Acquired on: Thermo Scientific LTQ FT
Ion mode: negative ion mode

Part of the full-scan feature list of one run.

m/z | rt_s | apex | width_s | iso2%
161.046 | 534 | 2.1e3 | 23 | -
1145.692 | 536 | 1.8e4 | 102 | -
220.959 | 536 | 1.6e4 | 20 | -
876.332 | 536 | 8.7e3 | 45 | -
266.965 | 536 | 6.8e3 | 136 | -
286.950 | 536 | 5.9e3 | 35 | -
440.929 | 536 | 4.2e3 | 37 | -
401.023 | 536 | 3.9e3 | 45 | -
865.299 | 536 | 3.4e3 | 70 | -
438.932 | 536 | 2.8e3 | 37 | -
302.924 | 536 | 2.6e3 | 41 | -
833.360 | 536 | 1.8e3 | 39 | -
877.210 | 542 | 1.5e4 | 6 | -
383.056 | 542 | 1.0e4 | 9 | -
635.988 | 547 | 1.7e4 | 13 | -
636.988 | 547 | 1.7e4 | 11 | 40
865.070 | 547 | 1.5e4 | 6 | -
981.112 | 547 | 1.0e4 | 6 | -
821.019 | 547 | 9.9e3 | 11 | -
599.031 | 547 | 9.3e3 | 8 | -
435.958 | 548 | 1.7e4 | 10 | -
843.001 | 548 | 1.4e4 | 8 | -
1003.093 | 548 | 1.3e4 | 8 | -
397.062 | 548 | 9.7e3 | 10 | -
997.079 | 548 | 8.6e3 | 6 | -
446.966 | 548 | 7.4e3 | 10 | -
1035.033 | 548 | 5.7e3 | 7 | -
640.984 | 548 | 4.1e3 | 7 | -
634.993 | 548 | 3.7e3 | 7 | -
805.417 | 550 | 1.6e4 | 18 | -
849.020 | 550 | 1.4e4 | 8 | -
833.047 | 550 | 1.4e4 | 8 | -
650.991 | 550 | 9.8e3 | 8 | -
658.978 | 550 | 7.4e3 | 8 | -
1041.046 | 550 | 6.0e3 | 8 | -
641.020 | 550 | 5.5e3 | 8 | -
442.984 | 552 | 1.4e4 | 10 | -
825.082 | 553 | 7.9e3 | 8 | -
627.053 | 553 | 7.0e3 | 10 | -
642.001 | 553 | 6.7e3 | 8 | -
841.046 | 553 | 6.3e3 | 8 | -
847.065 | 553 | 5.4e3 | 7 | -
863.036 | 553 | 5.3e3 | 5 | -
656.996 | 553 | 4.8e3 | 7 | -
458.984 | 553 | 4.5e3 | 15 | -
650.005 | 553 | 3.5e3 | 7 | -
331.028 | 555 | 6.1e3 | 8 | -
855.063 | 555 | 5.6e3 | 10 | -
655.036 | 555 | 5.1e3 | 8 | -
839.097 | 555 | 3.9e3 | 10 | -
877.052 | 555 | 3.7e3 | 8 | -
625.088 | 557 | 1.3e4 | 17 | -
345.044 | 557 | 7.7e3 | 8 | -
457.000 | 557 | 6.4e3 | 17 | -
656.017 | 557 | 4.0e3 | 13 | -
861.081 | 557 | 3.2e3 | 12 | -
657.025 | 557 | 2.9e3 | 12 | -
641.051 | 559 | 1.7e4 | 15 | -
441.026 | 559 | 1.1e4 | 21 | -
449.974 | 559 | 7.2e3 | 15 | -
853.115 | 559 | 3.9e3 | 12 | -
891.067 | 559 | 3.4e3 | 12 | -
421.020 | 559 | 2.9e3 | 13 | -
664.023 | 559 | 2.0e3 | 12 | -
663.045 | 560 | 1.6e4 | 19 | -
869.080 | 560 | 5.5e3 | 13 | -
173.009 | 560 | 4.3e3 | 25 | -
669.053 | 560 | 3.2e3 | 20 | -
432.971 | 560 | 3.0e3 | 25 | -
875.095 | 560 | 2.7e3 | 14 | -
492.184 | 560 | 2.7e3 | 7 | -
679.002 | 560 | 2.6e3 | 7 | -
685.028 | 560 | 2.4e3 | 14 | -
460.982 | 560 | 2.2e3 | 12 | -
451.032 | 560 | 2.0e3 | 23 | -
677.061 | 562 | 9.6e3 | 26 | -
639.104 | 562 | 5.8e3 | 22 | -
645.179 | 562 | 4.9e3 | 10 | -
679.025 | 562 | 3.0e3 | 12 | -
495.031 | 562 | 2.8e3 | 22 | -
641.071 | 562 | 2.4e3 | 15 | -
401.034 | 562 | 2.1e3 | 10 | -
273.023 | 563 | 1.8e4 | 22 | -
655.067 | 563 | 9.8e3 | 24 | -
554.146 | 563 | 7.5e3 | 30 | -
883.097 | 563 | 3.5e3 | 20 | -
867.129 | 563 | 2.3e3 | 22 | -
435.036 | 563 | 2.3e3 | 24 | -
668.995 | 563 | 2.2e3 | 29 | -
161.045 | 563 | 2.2e3 | 16 | -
474.998 | 563 | 2.0e3 | 24 | -
562.112 | 563 | 1.9e3 | 18 | -
905.082 | 563 | 1.8e3 | 15 | -
819.433 | 565 | 1.2e4 | 39 | -
455.042 | 565 | 9.3e3 | 26 | -
471.016 | 565 | 4.8e3 | 20 | -
677.009 | 565 | 2.1e3 | 30 | -
509.152 | 565 | 2.1e3 | 7 | -
341.010 | 565 | 2.0e3 | 9 | -
1035.366 | 567 | 1.2e4 | 31 | -
